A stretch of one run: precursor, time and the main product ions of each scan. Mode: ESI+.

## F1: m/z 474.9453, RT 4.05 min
+++ [above 50% of base peak]: 133.086; 177.114 | ++ [15-50%]: 102.070; 283.176 | + [below 15%]: 124.080; 131.068; 134.091; 142.095; 144.073; 146.096; 148.094; 159.102; 175.101; 178.118; 179.113; 196.083; 206.947; 209.133; 218.049; 221.108; 221.141; 239.150; 287.141; 321.128; 323.110; 437.264; 442.209; 463.239

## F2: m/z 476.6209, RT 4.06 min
+++ [above 50% of base peak]: 133.085 | ++ [15-50%]: 102.069; 177.111; 239.151 | + [below 15%]: 107.077; 114.059; 124.082; 131.073; 134.083; 144.040; 175.103; 178.116; 196.075; 203.121; 210.981; 221.137; 222.141; 234.190; 257.932; 283.174; 290.982; 331.222; 332.195; 337.251; 393.198; 426.247; 430.985; 474.284

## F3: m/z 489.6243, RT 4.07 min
+++ [above 50% of base peak]: 133.086; 177.114 | ++ [15-50%]: 134.089 | + [below 15%]: 109.030; 114.072; 117.092; 131.027; 131.062; 133.034; 133.053; 135.083; 144.077; 177.083; 178.116; 195.125; 203.127; 221.131; 239.151; 251.087; 265.172; 283.182; 284.176; 327.163; 349.183; 371.232; 393.209; 437.229; 481.248

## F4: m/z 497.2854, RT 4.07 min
+++ [above 50% of base peak]: 133.085 | ++ [15-50%]: 134.089; 177.111; 221.128; 283.172 | + [below 15%]: 102.065; 102.078; 126.019; 144.079; 146.091; 155.104; 175.100; 178.118; 190.126; 199.116; 201.109; 221.092; 239.153; 265.163; 305.167; 319.232; 349.176; 371.232; 393.206; 437.240; 462.271; 480.240; 481.266

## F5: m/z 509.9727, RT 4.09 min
+++ [above 50% of base peak]: 133.085; 177.112 | ++ [15-50%]: 221.133; 283.169 | + [below 15%]: 102.069; 115.073; 117.092; 134.092; 146.097; 159.101; 166.095; 168.110; 175.092; 178.110; 188.105; 195.126; 199.096; 239.149; 240.159; 265.171; 303.139; 309.193; 349.180; 393.215; 437.234; 463.233; 481.265; 482.279

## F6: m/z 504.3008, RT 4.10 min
+++ [above 50% of base peak]: 133.086; 177.113 | ++ [15-50%]: 221.147 | + [below 15%]: 102.060; 110.077; 120.047; 121.091; 124.082; 131.059; 133.042; 134.091; 135.091; 142.093; 144.075; 145.101; 151.098; 166.090; 168.121; 175.097; 177.074; 178.118; 195.115; 239.142; 283.153; 309.193; 331.212; 338.139; 481.262

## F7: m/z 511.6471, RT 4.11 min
+++ [above 50% of base peak]: 133.086; 177.111 | + [below 15%]: 102.060; 124.080; 126.025; 131.071; 134.086; 142.088; 144.079; 146.096; 168.103; 175.100; 199.091; 221.134; 222.142; 239.148; 265.169; 283.155; 283.180; 307.215; 327.201; 335.238; 349.188; 393.200; 437.228; 479.284; 481.248; 487.144

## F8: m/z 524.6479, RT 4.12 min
+++ [above 50% of base peak]: 133.085; 177.113 | ++ [15-50%]: 148.004; 221.134 | + [below 15%]: 102.067; 113.059; 124.080; 135.094; 144.059; 144.082; 147.976; 159.106; 166.094; 175.101; 178.107; 188.092; 199.095; 239.148; 283.174; 284.182; 309.188; 321.107; 349.182; 393.208; 481.266; 486.239; 487.273; 504.269

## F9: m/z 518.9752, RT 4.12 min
+++ [above 50% of base peak]: 133.083 | ++ [15-50%]: 102.066; 177.112; 283.175 | + [below 15%]: 102.053; 117.088; 124.081; 126.014; 131.060; 134.087; 147.996; 175.096; 178.118; 201.166; 221.141; 239.094; 239.152; 265.149; 319.245; 321.267; 337.257; 339.267; 340.270; 464.233; 464.273; 481.273; 486.248; 504.286

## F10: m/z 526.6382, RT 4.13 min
+++ [above 50% of base peak]: 133.085; 177.110 | ++ [15-50%]: 221.139; 283.170 | + [below 15%]: 102.066; 111.072; 117.090; 134.086; 144.076; 146.093; 161.116; 175.072; 175.097; 177.075; 178.122; 195.112; 199.093; 219.134; 221.085; 239.148; 265.140; 297.224; 305.163; 309.190; 349.191; 437.224; 481.268; 482.270

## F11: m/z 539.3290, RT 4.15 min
+++ [above 50% of base peak]: 133.086 | ++ [15-50%]: 177.111; 221.130; 283.171 | + [below 15%]: 102.050; 102.068; 131.072; 133.055; 134.084; 135.093; 146.093; 148.001; 166.086; 175.098; 178.113; 179.109; 239.151; 265.154; 301.186; 327.208; 349.182; 393.216; 437.266; 463.236; 481.225; 504.183; 525.260; 537.287

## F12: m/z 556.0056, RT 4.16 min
+++ [above 50% of base peak]: 133.084; 177.111 | ++ [15-50%]: 221.137; 239.150; 283.172 | + [below 15%]: 102.067; 124.083; 131.073; 134.089; 144.079; 146.097; 155.099; 159.101; 161.118; 166.085; 175.096; 188.102; 195.119; 199.131; 222.142; 265.162; 349.184; 391.179; 393.192; 437.244; 507.273; 525.301; 553.259

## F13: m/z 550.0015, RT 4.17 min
+++ [above 50% of base peak]: 133.085; 177.113 | ++ [15-50%]: 102.070; 221.135; 239.146 | + [below 15%]: 99.043; 113.063; 115.079; 117.094; 131.068; 133.001; 133.052; 134.088; 142.093; 146.097; 155.111; 175.098; 243.118; 265.153; 280.986; 283.171; 290.952; 305.155; 371.229; 373.137; 437.232; 452.239; 494.000

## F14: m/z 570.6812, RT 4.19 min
+++ [above 50% of base peak]: 133.086; 177.113 | ++ [15-50%]: 221.135; 283.181 | + [below 15%]: 111.072; 115.075; 117.093; 124.080; 133.043; 146.090; 164.106; 166.084; 178.111; 195.128; 199.111; 210.106; 239.146; 242.002; 259.077; 265.160; 283.152; 309.199; 375.187; 437.237; 481.243; 481.270; 482.275; 512.231

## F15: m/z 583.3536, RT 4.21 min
+++ [above 50% of base peak]: 133.086; 177.111 | ++ [15-50%]: 102.067; 133.057; 221.140 | + [below 15%]: 113.061; 115.072; 117.088; 121.110; 124.077; 134.088; 144.079; 161.058; 178.111; 188.104; 201.103; 219.109; 229.018; 239.129; 239.153; 283.174; 323.139; 327.206; 349.088; 398.230; 437.242; 557.959; 558.015

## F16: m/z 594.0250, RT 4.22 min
+++ [above 50% of base peak]: 133.085 | ++ [15-50%]: 177.113 | + [below 15%]: 102.040; 102.061; 113.059; 115.079; 124.081; 131.071; 133.037; 141.026; 175.096; 178.102; 179.124; 195.120; 201.108; 221.134; 223.121; 233.131; 239.146; 264.264; 265.158; 283.167; 284.180; 331.167; 383.264; 384.283; 398.251; 570.231

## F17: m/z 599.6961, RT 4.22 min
+++ [above 50% of base peak]: 133.086; 177.111 | ++ [15-50%]: 188.105; 221.135; 283.173 | + [below 15%]: 102.068; 124.063; 131.073; 134.088; 146.076; 155.101; 166.096; 175.095; 195.126; 210.126; 222.146; 239.136; 243.135; 265.141; 265.173; 284.179; 309.187; 327.206; 331.183; 350.174; 355.222; 439.939; 569.321

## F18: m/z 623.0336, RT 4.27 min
+++ [above 50% of base peak]: 540.006; 623.032 | ++ [15-50%]: 393.971; 455.987; 475.993; 477.990; 541.010; 558.016 | + [below 15%]: 125.990; 269.939; 287.944; 289.943; 290.923; 291.937; 329.956; 331.950; 351.957; 353.956; 373.962; 395.966; 411.980; 413.977; 415.973; 457.984; 478.983; 494.006; 539.874; 559.022

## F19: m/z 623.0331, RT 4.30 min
+++ [above 50% of base peak]: 540.006; 623.032 | ++ [15-50%]: 393.970; 413.976; 415.974; 455.985; 475.995; 477.989; 558.016 | + [below 15%]: 269.939; 287.945; 289.945; 290.928; 291.939; 292.926; 311.949; 331.953; 333.953; 351.958; 353.954; 373.960; 395.968; 414.964; 457.985; 478.993; 496.005; 541.010; 559.023

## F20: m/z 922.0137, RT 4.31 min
+++ [above 50% of base peak]: 922.016 | + [below 15%]: 301.101; 483.173; 554.233; 560.224; 560.273; 571.210; 636.570; 677.939; 724.664; 789.829; 789.963; 789.997; 791.009; 834.190; 877.981

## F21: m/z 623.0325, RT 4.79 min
+++ [above 50% of base peak]: 540.006; 623.031 | ++ [15-50%]: 393.968; 415.971; 455.986; 475.994; 477.988; 558.017 | + [below 15%]: 269.935; 274.938; 287.946; 289.945; 290.927; 291.935; 311.948; 329.955; 331.953; 333.944; 351.959; 352.941; 353.949; 373.958; 395.966; 413.977; 457.983; 478.991; 541.015; 559.023

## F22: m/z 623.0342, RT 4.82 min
+++ [above 50% of base peak]: 540.007; 623.031 | ++ [15-50%]: 393.972; 413.976; 455.987; 475.993; 477.988; 558.015 | + [below 15%]: 125.991; 204.976; 269.935; 287.947; 289.942; 290.927; 291.933; 309.950; 331.953; 333.947; 351.958; 353.957; 373.966; 391.977; 415.970; 457.985; 478.987; 539.863; 541.012; 559.022

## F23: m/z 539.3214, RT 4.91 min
+++ [above 50% of base peak]: 255.209 | ++ [15-50%]: 256.212; 309.255 | + [below 15%]: 105.073; 107.083; 121.090; 135.106; 135.120; 141.017; 159.120; 161.133; 163.108; 163.145; 187.152; 199.147; 201.144; 201.165; 203.180; 215.177; 253.194; 257.219; 309.975; 310.253; 325.253; 327.190; 327.270; 328.277; 520.228

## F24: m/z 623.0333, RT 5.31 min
+++ [above 50% of base peak]: 540.007; 623.031 | ++ [15-50%]: 393.973; 413.974; 415.974; 455.984; 475.993; 477.988; 558.017 | + [below 15%]: 269.933; 287.947; 289.942; 291.936; 309.951; 311.946; 329.958; 331.950; 333.950; 351.955; 353.952; 373.937; 373.964; 395.964; 416.959; 457.985; 478.990; 541.009; 559.026

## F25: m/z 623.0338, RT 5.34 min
+++ [above 50% of base peak]: 540.006; 623.031 | ++ [15-50%]: 393.969; 413.978; 415.971; 455.987; 475.995; 477.989; 541.008; 558.016 | + [below 15%]: 269.938; 287.947; 289.943; 290.929; 309.950; 311.953; 331.954; 333.949; 349.964; 351.954; 352.950; 353.948; 373.959; 395.967; 411.980; 416.962; 457.983; 478.990

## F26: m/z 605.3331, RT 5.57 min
+++ [above 50% of base peak]: 211.142; 357.275; 449.256 | ++ [15-50%]: 199.018; 212.147; 429.290; 431.242; 450.253; 467.263 | + [below 15%]: 161.124; 181.124; 187.147; 193.125; 201.159; 213.145; 215.181; 216.170; 217.029; 229.193; 247.171; 275.210; 358.285; 373.300; 430.305; 432.259; 447.217; 447.274; 449.190

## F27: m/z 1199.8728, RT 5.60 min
+++ [above 50% of base peak]: 415.280 | ++ [15-50%]: 416.283; 433.291 | + [below 15%]: 357.277; 358.280; 417.289; 434.293; 807.575; 808.576

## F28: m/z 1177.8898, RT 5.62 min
+++ [above 50% of base peak]: 357.277 | ++ [15-50%]: 358.279 | + [below 15%]: 339.270; 359.283; 375.289; 376.290

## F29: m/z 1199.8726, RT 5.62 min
+++ [above 50% of base peak]: 415.279 | ++ [15-50%]: 416.286; 433.290 | + [below 15%]: 357.219; 357.277; 415.123; 415.210; 416.174; 416.211; 433.239; 434.297; 807.576

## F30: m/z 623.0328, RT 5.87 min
+++ [above 50% of base peak]: 540.006; 623.033 | ++ [15-50%]: 331.955; 393.972; 455.984; 475.993; 477.990; 558.018 | + [below 15%]: 125.990; 269.938; 287.942; 289.949; 290.927; 291.933; 311.949; 329.959; 333.954; 351.962; 353.953; 373.970; 395.967; 413.975; 415.973; 416.966; 457.987; 478.980; 541.011; 602.022

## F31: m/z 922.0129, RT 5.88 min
+++ [above 50% of base peak]: 922.017 | + [below 15%]: 104.090; 184.074; 268.942; 297.023; 303.153; 331.127; 374.824; 495.278; 565.946; 789.983; 809.594

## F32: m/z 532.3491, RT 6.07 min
+++ [above 50% of base peak]: 114.066; 323.198 | ++ [15-50%]: 324.203; 419.296 | + [below 15%]: 215.120; 215.146; 323.105; 324.131; 325.208; 420.303

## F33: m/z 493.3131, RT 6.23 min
+++ [above 50% of base peak]: 493.311 | + [below 15%]: 125.098; 127.040; 149.020; 184.070; 199.087; 214.112; 215.096; 243.119; 245.057; 311.302; 357.148; 422.235

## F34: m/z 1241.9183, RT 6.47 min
+++ [above 50% of base peak]: 429.296 | ++ [15-50%]: 430.298; 447.307 | + [below 15%]: 431.302; 448.311

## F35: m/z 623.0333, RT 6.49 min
+++ [above 50% of base peak]: 540.006; 623.035 | ++ [15-50%]: 393.969; 413.975; 455.985; 475.993; 477.988; 558.015 | + [below 15%]: 269.940; 287.944; 289.941; 290.924; 311.947; 329.949; 331.952; 333.947; 351.958; 352.948; 353.956; 373.954; 395.964; 414.971; 415.974; 416.955; 457.986; 478.985; 541.012; 602.024

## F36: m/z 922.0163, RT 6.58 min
+++ [above 50% of base peak]: 922.008 | ++ [15-50%]: 301.138 | + [below 15%]: 135.001; 216.925; 270.896; 302.145; 677.940; 678.009; 809.488

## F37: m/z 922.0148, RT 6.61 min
+++ [above 50% of base peak]: 922.016 | ++ [15-50%]: 301.145 | + [below 15%]: 146.988; 164.920; 302.098; 302.142; 308.902; 319.152; 337.251; 345.206; 404.321; 644.010; 842.894

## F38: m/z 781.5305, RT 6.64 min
+++ [above 50% of base peak]: 184.072 | ++ [15-50%]: 146.981; 467.212; 781.522 | + [below 15%]: 95.082; 140.060; 157.081; 185.074; 207.960; 220.974; 230.894; 232.933; 311.165; 415.350; 473.312; 577.501; 577.542; 597.486; 600.469; 669.016; 723.474

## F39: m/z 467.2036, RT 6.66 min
+++ [above 50% of base peak]: 198.964; 355.079; 467.200 | ++ [15-50%]: 242.955; 311.088 | + [below 15%]: 126.021; 199.969; 200.103; 200.961; 201.168; 202.163; 216.971; 224.942; 243.953; 244.955; 294.296; 311.039; 312.090; 313.083; 337.074; 352.128; 354.982; 356.019; 356.080; 357.065; 464.289

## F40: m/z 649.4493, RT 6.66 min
+++ [above 50% of base peak]: 649.450 | + [below 15%]: 144.086; 190.974; 242.948; 257.249; 311.095; 355.074; 372.886; 376.884; 467.195; 469.211; 473.300; 622.020

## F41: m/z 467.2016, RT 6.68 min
+++ [above 50% of base peak]: 198.965; 242.956 | ++ [15-50%]: 311.088; 355.076; 467.199 | + [below 15%]: 114.067; 126.022; 133.082; 199.967; 200.960; 224.940; 241.067; 242.909; 243.954; 312.082; 313.093; 337.067; 354.991; 356.086; 357.043; 357.080; 464.304

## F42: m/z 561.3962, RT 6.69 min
+++ [above 50% of base peak]: 561.402 | ++ [15-50%]: 257.085 | + [below 15%]: 97.091; 97.969; 109.105; 113.965; 124.039; 162.967; 167.973; 185.990; 187.960; 189.940; 192.969; 205.955; 228.931; 244.936; 257.051; 275.094; 280.083; 280.106; 281.102; 288.914; 293.129; 298.106; 311.928; 314.090; 345.065; 363.079

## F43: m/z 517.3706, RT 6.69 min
+++ [above 50% of base peak]: 517.369 | ++ [15-50%]: 257.084 | + [below 15%]: 101.059; 113.967; 125.949; 162.968; 167.978; 168.980; 182.943; 185.980; 187.945; 192.995; 205.958; 216.124; 223.024; 228.936; 229.970; 239.075; 255.072; 261.190; 267.958; 275.081; 280.103; 291.093; 293.929; 301.145; 314.115; 335.083

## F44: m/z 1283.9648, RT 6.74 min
+++ [above 50% of base peak]: 443.311 | ++ [15-50%]: 444.315; 461.322 | + [below 15%]: 445.318; 462.326

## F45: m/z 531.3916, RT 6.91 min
+++ [above 50% of base peak]: 531.386 | ++ [15-50%]: 529.403 | + [below 15%]: 109.104; 166.093; 177.127; 194.996; 201.046; 263.162; 352.822; 361.126; 415.263

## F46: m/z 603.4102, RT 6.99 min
+++ [above 50% of base peak]: 603.409 | + [below 15%]: 121.035; 132.988; 138.067; 139.066; 259.184; 263.159; 364.343; 386.299; 512.792; 587.317; 601.332

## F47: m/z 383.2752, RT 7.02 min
+++ [above 50% of base peak]: 383.274 | + [below 15%]: 107.087; 114.070; 125.068; 129.045; 145.044; 147.116; 153.076; 154.074; 156.090; 161.127; 175.010; 177.068; 185.094; 201.169; 208.070; 215.179; 229.161; 233.000; 251.049; 252.046; 253.048; 273.028; 274.034; 358.881; 365.294; 381.325

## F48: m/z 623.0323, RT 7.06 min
+++ [above 50% of base peak]: 540.004; 623.031 | ++ [15-50%]: 393.969; 413.977; 415.973; 455.979; 475.989; 477.990; 541.010; 558.019 | + [below 15%]: 125.989; 267.941; 287.951; 289.937; 290.003; 290.926; 291.939; 329.960; 331.951; 333.945; 351.953; 353.957; 371.968; 416.955; 457.980; 477.894; 478.990; 559.013

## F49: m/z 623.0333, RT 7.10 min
+++ [above 50% of base peak]: 540.008; 623.033 | ++ [15-50%]: 393.969; 413.975; 455.982; 475.994; 477.986; 558.016 | + [below 15%]: 204.978; 269.936; 287.953; 289.947; 291.935; 331.952; 333.947; 349.953; 351.959; 353.949; 373.966; 391.975; 395.968; 415.975; 416.959; 457.976; 475.916; 478.979; 494.016; 541.006

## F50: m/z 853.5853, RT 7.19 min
+++ [above 50% of base peak]: 853.587 | + [below 15%]: 178.117; 180.025; 317.171; 340.995; 367.031; 521.262; 599.501; 666.420; 724.464

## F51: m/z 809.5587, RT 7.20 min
+++ [above 50% of base peak]: 184.073; 809.559 | + [below 15%]: 146.983; 185.077; 603.544

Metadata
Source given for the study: animalia
Mass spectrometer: maXis
Preparation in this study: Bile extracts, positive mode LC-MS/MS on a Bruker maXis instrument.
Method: positive mode LC-MS/MS, maXis
Material: bile
Study: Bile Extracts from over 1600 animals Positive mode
